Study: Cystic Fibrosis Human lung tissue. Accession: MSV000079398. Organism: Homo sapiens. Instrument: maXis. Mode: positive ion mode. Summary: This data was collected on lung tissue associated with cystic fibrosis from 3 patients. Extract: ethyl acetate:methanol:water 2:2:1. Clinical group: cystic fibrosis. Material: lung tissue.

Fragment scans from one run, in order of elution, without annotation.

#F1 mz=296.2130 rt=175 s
       Product m/z Relative intensity
           116.069                 58
           158.116                 81
           256.187                 40
           296.214                999

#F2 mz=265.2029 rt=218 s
       Product m/z Relative intensity
           100.074                 33
           105.070                 22
           143.085                 28
           161.133                 24
           176.148                 23
           198.156                120
           205.165                 34
           206.171                 35
           207.161                 51
           211.147                 25
           215.173                 33
           235.172                166
           236.176                 33
           244.179                575
           245.182                 20
           256.199                 42
           257.206                 27
           265.203                999

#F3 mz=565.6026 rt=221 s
       Product m/z Relative intensity
           102.054                 27
           104.054                 27
           120.080                 25
           129.102                252
           147.111                 50
           201.088                 26
           209.090                 27
           213.086                 82
           226.118                 44
           240.133                 91
           244.129                 50
           262.140                 70
           344.127                 50
           405.208                 26
           409.204                 55
           415.163                 33
           537.303                 30
           565.603                999

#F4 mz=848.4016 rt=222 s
       Product m/z Relative intensity
           129.102                289
           130.052                 63
           226.118                169
           227.065                 84
           244.129                183
           245.126                 56
           337.151                 90
           355.163                 85
           356.160                 56
           373.176                 61
           537.307                 82
           544.207                 84
           585.259                 73
           725.871                 53
           774.865                 64
           775.347                 67
           839.884                 53
           848.402                999

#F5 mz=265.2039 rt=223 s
       Product m/z Relative intensity
           130.065                 19
           133.103                 20
           146.061                 41
           159.092                 47
           188.071                 37
           198.155                165
           201.100                 33
           205.096                 20
           205.163                 22
           206.170                 46
           207.160                 53
           214.168                 25
           235.175                127
           244.180                449
           245.181                 26
           247.106                 32
           256.197                 49
           265.203                999

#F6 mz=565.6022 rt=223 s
       Product m/z Relative intensity
           102.058                 35
           104.053                 51
           129.103                213
           130.084                 36
           171.078                 34
           198.119                 49
           201.085                 42
           213.086                 92
           226.117                 68
           240.134                 65
           244.128                133
           258.141                 63
           262.138                 41
           344.130                 72
           405.213                112
           409.208                 45
           415.162                 52
           565.601                999

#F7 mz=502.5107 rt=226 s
       Product m/z Relative intensity
           156.010                233
           188.076                103
           201.100                 71
           229.098                 46
           247.106                196
           249.110                 51
           254.059                999
           255.062                173
           256.059                165

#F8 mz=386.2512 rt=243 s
       Product m/z Relative intensity
           116.107                 72
           158.117                124
           386.251                999

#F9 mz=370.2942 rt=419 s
       Product m/z Relative intensity
           311.224                115
           370.294                999

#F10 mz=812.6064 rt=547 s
       Product m/z Relative intensity
           146.984                 63
           184.073                999
           627.534                 67
           810.526                 74
           810.599                255
           812.610                148

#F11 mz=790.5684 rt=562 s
       Product m/z Relative intensity
           125.000                 72
           146.981                106
           184.073                999
           185.075                103
           186.079                 38
           265.249                 33
           585.523                 33
           603.529                111
           604.537                 34
           605.543                 69
           606.538                 48
           607.497                 73
           608.501                 69
           786.601                 45
           787.586                 80
           788.534                 86
           790.570                403

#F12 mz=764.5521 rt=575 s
       Product m/z Relative intensity
           124.999                 39
           146.982                 85
           166.069                 44
           184.073                999
           185.078                 35
           627.539                 36
           707.485                 46
           760.592                 46
           761.587                 35
           762.589                 54
           764.549                 74

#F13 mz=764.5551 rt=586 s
       Product m/z Relative intensity
           121.101                 16
           124.999                 46
           146.982                 95
           147.989                 25
           184.074                999
           185.077                 70
           279.270                 31
           563.495                 20
           581.486                 17
           585.477                 17
           760.575                 46
           761.576                 23
           762.588                 35
           764.561                104

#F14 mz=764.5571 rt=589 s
       Product m/z Relative intensity
           120.964                 59
           146.979                 63
           184.073                999
           185.073                 69
           577.519                 34
           760.577                 78
           761.587                 47
           762.502                 38
           762.591                 43
           764.553                100

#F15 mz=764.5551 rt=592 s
       Product m/z Relative intensity
           125.000                 27
           146.981                163
           149.129                 25
           184.073                999
           185.076                 65
           279.266                 27
           325.209                 31
           563.499                 41
           577.516                 45
           582.503                 19
           585.470                 33
           627.523                 34
           760.580                 36
           761.585                 50
           762.506                 25
           762.594                 17
           764.552                132

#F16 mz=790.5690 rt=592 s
       Product m/z Relative intensity
           121.101                 20
           125.003                 36
           146.982                104
           184.073                999
           279.262                 26
           585.522                 19
           586.521                 21
           603.536                 90
           604.538                 22
           605.545                 41
           606.538                 50
           607.504                 63
           608.516                 22
           731.495                 92
           732.500                 45
           786.604                 38
           788.543                 65
           790.568                339

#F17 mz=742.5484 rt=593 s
       Product m/z Relative intensity
           109.101                 41
           124.996                 42
           146.982                 89
           164.988                 31
           184.073                999
           185.078                 59
           200.949                 35
           239.231                 32
           441.224                 20
           537.482                 40
           538.488                 20
           603.535                149
           604.535                 43
           605.541                 21
           720.582                 26
           740.539                 34
           742.549                284

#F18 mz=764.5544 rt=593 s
       Product m/z Relative intensity
           125.000                 33
           146.984                 45
           184.073                999
           185.078                 63
           186.075                 25
           325.208                 32
           341.300                 24
           480.336                 26
           578.519                 24
           603.537                 41
           627.542                 45
           742.541                 22
           760.576                 33
           761.586                 28
           764.548                123

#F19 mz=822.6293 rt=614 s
       Product m/z Relative intensity
           146.980                106
           184.072                999
           185.077                 58
           806.568                 60
           818.589                128
           819.605                158
           820.618                223
           822.621                174

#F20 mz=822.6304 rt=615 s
       Product m/z Relative intensity
           146.982                 76
           184.073                999
           185.079                 94
           806.545                 58
           818.594                 92
           819.608                155
           820.618                295

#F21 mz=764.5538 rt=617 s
       Product m/z Relative intensity
            98.986                 15
           123.120                 15
           125.000                 54
           146.981                209
           184.074                999
           185.076                 57
           279.270                 26
           453.236                 14
           559.518                 18
           563.506                 39
           585.478                 19
           627.537                 18
           705.479                 30
           707.492                 28
           709.503                 27
           760.576                 34
           761.588                 27
           764.553                138

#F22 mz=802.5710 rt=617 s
       Product m/z Relative intensity
           146.982                722
           184.072                999
           293.279                115
           313.277                103
           598.523                105
           601.523                340
           619.490                 85
           623.495                240
           743.479                114
           747.476                131
           798.563                104
           798.620                137
           799.573                189
           800.639                199
           802.574                576

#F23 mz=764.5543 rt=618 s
       Product m/z Relative intensity
           124.998                 22
           146.982                156
           184.074                999
           185.076                 33
           186.075                 21
           279.267                 29
           280.274                 19
           563.505                 31
           577.521                 22
           578.518                 24
           585.485                 24
           705.485                 29
           706.481                 25
           709.492                 20
           760.578                 57
           761.584                 36
           762.593                 27
           764.555                287

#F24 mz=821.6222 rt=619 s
       Product m/z Relative intensity
           125.001                 35
           146.982                148
           184.074                999
           185.076                 88
           634.535                 45
           635.521                 35
           636.527                 34
           757.515                 30
           758.511                 60
           759.521                 45
           816.586                 25
           817.593                224
           818.599                349
           819.598                131
           821.621                199

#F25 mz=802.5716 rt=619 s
       Product m/z Relative intensity
           121.103                136
           125.001                167
           146.982                683
           184.074                999
           185.076                114
           313.278                 92
           601.528                178
           623.496                254
           769.568                 99
           794.609                 80
           798.580                124
           800.543                155
           800.635                167
           802.573                279

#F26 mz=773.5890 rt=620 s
       Product m/z Relative intensity
           125.000                 66
           146.979                 34
           166.067                 12
           184.073                999
           185.077                 83
           186.074                 22
           565.506                 13
           709.496                 15
           742.559                 13
           769.586                127
           770.590                 96
           771.591                 41
           773.587                155

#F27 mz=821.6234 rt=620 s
       Product m/z Relative intensity
           124.999                 76
           146.983                148
           162.953                 35
           184.073                999
           185.077                 44
           612.518                 41
           613.533                 45
           634.518                 32
           759.530                 29
           817.595                203
           818.595                238
           819.592                118
           821.617                130

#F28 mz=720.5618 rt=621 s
       Product m/z Relative intensity
            98.984                 18
           125.000                 37
           166.061                 12
           184.073                999
           185.077                 66
           577.519                 34
           578.522                 24
           717.571                 12
           718.568                145
           720.565                205

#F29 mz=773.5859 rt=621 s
       Product m/z Relative intensity
           124.998                 58
           146.982                 49
           184.074                999
           185.075                 76
           186.076                 28
           390.271                 13
           769.584                 99
           770.594                 98
           771.599                 48
           773.588                115

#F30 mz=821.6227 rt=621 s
       Product m/z Relative intensity
           125.004                 45
           146.981                131
           184.074                999
           185.076                 81
           613.537                 63
           614.555                 39
           649.545                 41
           684.132                 41
           759.522                 41
           816.592                 55
           817.585                180
           818.591                247
           819.606                125
           821.612                126

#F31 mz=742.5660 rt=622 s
       Product m/z Relative intensity
            98.986                 12
           104.106                 10
           109.104                 13
           121.100                 14
           124.998                 54
           146.982                 75
           184.074                999
           185.075                 55
           265.250                 12
           308.288                 10
           538.487                 11
           559.461                 11
           603.529                 43
           604.532                 14
           605.565                 12
           683.483                 13
           740.557                 53
           742.567                170

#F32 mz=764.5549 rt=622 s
       Product m/z Relative intensity
            98.983                 32
           124.999                 53
           146.982                 87
           184.073                999
           185.079                 40
           279.269                 34
           563.507                 20
           577.514                 27
           578.517                 18
           585.486                 22
           627.511                 19
           627.551                 27
           705.480                 21
           742.533                 20
           760.577                 27
           761.585                 47
           762.565                 22
           764.556                120

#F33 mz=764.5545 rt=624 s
       Product m/z Relative intensity
           104.109                 34
           124.998                 86
           146.980                 74
           184.074                999
           185.075                 61
           186.072                 25
           563.510                 24
           577.515                 42
           627.527                 48
           707.483                 26
           760.581                 38
           761.584                100
           762.585                 75
           764.551                106

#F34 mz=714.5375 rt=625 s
       Product m/z Relative intensity
           146.980                 41
           184.072                999
           513.225                 37
           577.513                 69
           714.538                114

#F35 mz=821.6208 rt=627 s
       Product m/z Relative intensity
           125.000                 41
           146.982                173
           184.073                999
           185.077                 86
           613.552                 42
           634.518                 36
           635.486                 24
           635.529                 43
           637.528                 39
           758.518                 36
           759.518                 82
           760.536                 33
           761.513                 24
           816.568                 24
           817.592                163
           818.593                305
           819.595                176
           821.619                233

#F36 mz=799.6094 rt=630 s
       Product m/z Relative intensity
           124.999                 40
           146.982                 60
           166.061                 18
           184.073                999
           185.075                108
           186.077                 40
           293.284                 24
           613.489                 19
           619.515                 22
           743.560                 21
           790.577                 22
           791.558                 20
           792.575                 19
           794.586                 19
           795.606                163
           796.610                212
           797.597                131
           799.608                 68

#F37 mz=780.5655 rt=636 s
       Product m/z Relative intensity
           124.997                 38
           146.983                 83
           184.074                999
           185.077                 48
           389.307                 41
           423.348                 26
           575.503                 42
           576.492                 33
           577.494                 26
           597.487                 32
           598.480                 31
           637.539                 44
           766.570                 36
           768.554                 21
           776.607                 23
           780.570                220

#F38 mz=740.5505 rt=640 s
       Product m/z Relative intensity
           124.998                 47
           146.981                 98
           184.073                999
           185.075                 20
           537.494                 23
           559.472                 19
           603.530                104
           681.474                 24
           683.483                 21
           684.487                 24
           736.572                 22
           738.518                 23
           740.556                 93

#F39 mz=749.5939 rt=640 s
       Product m/z Relative intensity
           124.999                 26
           166.064                 12
           184.073                999
           185.076                 73
           186.078                 17
           187.084                 14
           605.546                 16
           611.522                 11
           745.595                 46
           746.600                172
           747.602                163
           749.593                 17

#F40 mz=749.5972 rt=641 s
       Product m/z Relative intensity
           124.999                 38
           146.982                 13
           184.074                999
           185.076                 74
           186.079                 25
           605.538                 11
           745.596                 49
           746.599                268
           747.604                186
           749.600                 17

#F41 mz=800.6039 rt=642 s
       Product m/z Relative intensity
           124.998                 35
           146.983                134
           184.073                999
           185.075                102
           186.075                 66
           744.599                 30
           766.578                 37
           767.586                 31
           768.585                 66
           784.564                 33
           790.565                 38
           791.579                 30
           792.563                 42
           794.581                 69
           796.619                164
           797.617                142
           798.599                190
           800.606                 63

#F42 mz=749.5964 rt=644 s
       Product m/z Relative intensity
           104.107                 11
           125.002                 27
           184.073                999
           185.076                 98
           186.078                 20
           364.262                 14
           389.304                 15
           392.290                 11
           604.532                 15
           745.591                 47
           746.598                219
           747.603                165
           749.589                 19

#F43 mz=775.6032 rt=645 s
       Product m/z Relative intensity
           124.998                 32
           146.980                 18
           184.073                999
           185.076                 87
           186.078                 15
           389.308                 25
           721.588                 29
           742.566                 16
           771.609                112
           772.596                181
           773.589                122
           775.594                 44

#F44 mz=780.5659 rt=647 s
       Product m/z Relative intensity
           125.002                 24
           146.981                 94
           184.073                999
           185.077                 53
           389.298                 40
           390.289                 25
           575.507                 25
           576.511                 31
           597.481                 23
           598.478                 20
           734.568                 22
           742.564                 23
           756.554                 32
           768.580                 32
           769.562                 20
           778.552                 42
           780.559                 99
           780.569                114

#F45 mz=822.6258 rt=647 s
       Product m/z Relative intensity
           146.980                 98
           184.073                999
           185.075                 47
           552.511                 44
           570.529                 35
           573.479                 49
           637.469                 46
           649.505                 34
           694.513                 39
           698.471                 36
           756.544                136
           757.554                 48
           768.605                 38
           810.597                 49
           818.596                 73
           819.605                 70
           820.620                248
           822.625                156

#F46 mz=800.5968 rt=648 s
       Product m/z Relative intensity
           125.001                 47
           146.982                 96
           184.072                999
           185.076                 71
           561.518                 32
           649.517                 37
           768.597                 43
           769.591                 54
           770.601                 49
           793.579                 32
           796.612                 74
           797.615                129
           798.615                115

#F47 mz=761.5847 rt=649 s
       Product m/z Relative intensity
           124.999                 52
           146.983                100
           184.074                999
           185.076                 95
           478.332                 14
           552.498                 24
           577.519                 22
           698.494                 16
           734.555                 14
           756.549                 57
           757.554                107
           758.564                218
           759.572                103
           761.587                126

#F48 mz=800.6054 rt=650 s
       Product m/z Relative intensity
           146.981                128
           184.074                999
           185.078                126
           186.080                 39
           746.559                 34
           766.586                 41
           768.578                 30
           769.592                 52
           770.588                 81
           774.521                 32
           796.614                128
           797.624                137
           798.596                140
           800.613                 48

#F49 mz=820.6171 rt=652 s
       Product m/z Relative intensity
           146.982                104
           184.073                999
           185.074                 73
           634.520                 33
           649.517                 38
           650.522                 41
           694.535                 34
           756.557                 94
           760.589                 32
           773.511                 29
           774.504                 49
           806.572                 32
           810.603                117
           811.591                 89
           816.594                 90
           817.588                 96
           818.592                124
           820.608                184

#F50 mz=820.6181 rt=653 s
       Product m/z Relative intensity
           125.000                 84
           146.980                240
           184.074                999
           185.077                132
           551.502                 64
           573.490                 79
           649.524                 65
           754.577                 53
           756.555                123
           757.530                 50
           758.518                 59
           810.608                204
           811.604                 86
           812.619                 51
           816.583                133
           817.593                171
           818.593                 99
           820.620                316

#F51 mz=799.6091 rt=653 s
       Product m/z Relative intensity
           146.983                 78
           184.074                999
           185.076                126
           649.510                 29
           756.547                 29
           757.552                 52
           761.587                 25
           768.579                 23
           773.520                 22
           782.574                 27
           783.569                 19
           795.616                 87
           796.498                 29
           796.616                250
           797.620                111
           799.606                120

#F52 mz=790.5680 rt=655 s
       Product m/z Relative intensity
            98.986                 42
           146.981                119
           184.074                999
           186.077                 39
           341.303                 43
           574.503                 43
           603.534                 74
           604.543                 67
           605.544                 72
           606.549                 62
           733.522                 45
           734.567                 89
           747.617                 43
           756.550                 78
           786.606                 43
           787.601                111
           788.590                 43
           790.569                148

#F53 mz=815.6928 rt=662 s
       Product m/z Relative intensity
           125.000                 28
           146.982                 20
           184.073                999
           185.076                213
           186.078                 59
           342.308                 12
           629.545                 20
           630.556                 15
           760.561                 13
           810.614                 18
           811.605                255
           812.605                245
           813.612                 90
           813.686                 29
           815.698                 25

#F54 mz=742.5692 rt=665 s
       Product m/z Relative intensity
           104.107                 16
           125.001                 21
           137.129                 13
           146.982                 26
           184.073                999
           185.078                 20
           306.271                 12
           308.301                 10
           441.222                 11
           551.506                 24
           603.535                 65
           604.534                 18
           734.569                 72
           735.570                 22
           736.577                 16
           738.579                 19
           740.549                 18
           742.567                 63

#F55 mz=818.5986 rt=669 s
       Product m/z Relative intensity
           125.001                 83
           146.982                145
           184.072                999
           185.074                140
           611.533                 47
           629.541                 55
           630.549                 87
           637.465                 44
           757.525                 42
           758.498                 75
           760.598                 47
           810.608                 57
           814.523                 40
           815.575                 55
           815.700                120
           816.591                268
           816.691                 70
           818.599                199

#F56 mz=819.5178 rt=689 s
       Product m/z Relative intensity
           124.999                 80
           146.983                107
           184.074                999
           185.078                 78
           361.273                 53
           362.273                 65
           756.541                 75
           760.580                148
           761.582                 88
           782.568                 84
           815.692                 65
           816.593                106
           816.701                107
           817.488                 73

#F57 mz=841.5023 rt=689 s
       Product m/z Relative intensity
           120.963                 87
           125.001                 78
           146.982                115
           175.151                 87
           184.074                999
           185.075                116
           339.283                 85
           361.271                196
           362.280                220
           383.250                 77
           384.264                 74
           481.230                214
           505.232                 74
           655.544                122
           837.620                190
           838.629                287
           839.629                122
           841.499                360

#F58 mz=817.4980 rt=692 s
       Product m/z Relative intensity
           146.982                 53
           184.073                999
           185.079                154
           186.080                 62
           337.274                213
           338.277                111
           339.278                 63
           361.272                111
           457.225                 37
           481.233                132
           482.241                 71
           760.584                 83
           761.589                 66
           813.606                 61
           813.682                 66
           814.692                 44
           815.689                112
           817.496                228

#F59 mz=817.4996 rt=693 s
       Product m/z Relative intensity
           184.074                999
           185.076                108
           337.274                248
           338.279                131
           339.287                107
           361.274                135
           362.275                 99
           457.232                134
           459.258                 58
           481.230                131
           482.241                 63
           629.548                 61
           760.583                 99
           813.605                 55
           813.685                 65
           814.688                 69
           815.695                109
           817.498                301

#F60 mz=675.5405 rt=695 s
       Product m/z Relative intensity
           184.073                999
           675.543                167
